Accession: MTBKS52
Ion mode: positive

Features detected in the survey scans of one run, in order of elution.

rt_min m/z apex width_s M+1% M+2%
0.69 105.007 4.4e1 3 - -
0.70 201.978 6.9e1 4 - -
0.70 156.014 6.0e1 3 - -
0.70 677.801 1.5e1 3 - -
0.71 153.036 6.1e1 3 - -
0.71 110.268 1.9e1 3 - -
0.72 112.971 7.6e1 4 - -
0.86 185.034 7.4e1 4 - -
0.95 115.042 4.2e1 4 - -
0.96 279.045 7.3e1 4 - -
0.96 1543.309 4.4e1 4 - -
0.96 134.041 2.6e1 7 - -
0.97 776.128 5.4e1 4 - -
0.98 161.100 5.7e1 4 - -
0.98 104.107 2.1e1 3 - -
0.99 129.023 2.9e1 5 - -
1.01 134.048 2.8e1 7 - -
1.03 495.013 7.0e1 4 - -
1.05 130.053 5.3e1 12 - -
1.06 531.970 1.0e1 4 - -
1.07 277.036 3.7e1 3 - -
1.07 134.054 2.3e1 6 - -
1.08 202.957 1.2e1 5 - -
1.09 101.032 1.9e1 5 - -
1.10 275.983 2.8e1 7 - -
1.12 118.090 6.8e1 8 - -
1.13 358.987 5.3e0 4 - -
1.15 319.958 1.4e1 5 - -
1.16 101.036 1.7e1 3 - -
1.18 147.081 3.2e1 7 - -
1.19 131.042 1.4e1 9 - -
1.20 340.087 1.0e1 3 - -
1.21 462.960 9.3e0 4 - -
1.23 111.030 2.2e1 9 - -
1.23 139.026 1.7e1 4 - -
1.24 143.982 1.1e1 5 - -
1.24 305.985 6.1e0 5 - -
1.29 145.044 9.4e0 4 - -
1.30 128.042 6.1e0 5 - -
1.31 130.090 1.4e1 3 - -
1.31 104.105 6.6e0 4 - -
1.32 489.943 5.1e0 5 - -
1.33 158.964 6.5e1 7 - -
1.34 147.080 2.7e1 4 - -
1.34 114.973 2.0e1 7 - -
1.35 141.017 1.1e1 6 - -
1.37 227.019 6.6e1 5 - -
1.37 169.017 5.5e1 5 - -
1.37 222.060 1.3e1 3 - -
1.37 231.019 8.1e0 4 - -
1.38 113.969 1.8e1 6 - -
1.41 358.910 6.5e0 4 - -
1.41 101.015 4.1e0 3 - -
1.42 228.047 1.3e1 4 - -
1.43 102.053 4.1e0 4 - -
1.44 130.050 1.3e1 4 - -
1.44 118.946 6.1e0 3 - -
1.45 112.957 6.1e0 3 - -
1.45 141.964 7.2e1 6 - -
1.45 179.049 6.8e1 4 - -
1.47 123.058 2.7e1 5 - -
1.47 182.976 1.1e1 3 - -
1.47 120.060 5.1e0 6 - -
1.48 143.036 7.2e1 3 - -
1.48 125.026 5.2e1 3 - -
1.48 187.021 3.2e1 5 - -
1.50 337.089 8.2e1 3 - -
1.51 407.040 1.8e1 4 - -
1.57 277.019 1.0e1 2 - -
1.58 202.958 3.2e1 4 - -
1.58 140.989 7.6e0 3 - -
1.60 102.015 5.5e0 4 - -
1.61 130.047 3.1e1 8 - -
1.62 113.969 1.9e1 5 - -
1.62 102.056 7.1e0 6 - -
1.62 263.977 5.1e0 5 - -
1.63 114.976 1.9e1 4 - -
1.63 158.018 8.1e0 5 - -
1.65 121.067 2.2e1 5 - -
1.65 157.037 1.1e1 6 - -
1.65 130.008 5.2e0 3 - -
1.71 130.972 4.7e1 13 - -
1.71 396.048 9.1e0 5 - -
1.71 101.060 5.6e0 5 - -
1.73 149.945 8.4e0 4 - -
1.73 156.962 8.1e0 7 - -
1.73 102.097 6.1e0 5 - -
1.73 130.967 3.6e1 4 - -
1.74 117.941 1.2e1 7 - -
1.75 154.986 1.0e1 5 - -
1.78 145.965 1.0e1 5 - -
1.80 130.063 1.6e1 8 - -
1.80 323.564 3.0e0 6 - -
1.81 130.052 1.8e1 6 - -
1.81 365.101 1.3e1 5 - -
1.82 142.962 1.0e1 5 - -
1.82 139.969 7.3e0 6 - -
1.82 107.072 3.0e0 4 - -
1.83 643.158 1.7e1 6 - -
1.83 149.955 1.1e1 8 - -
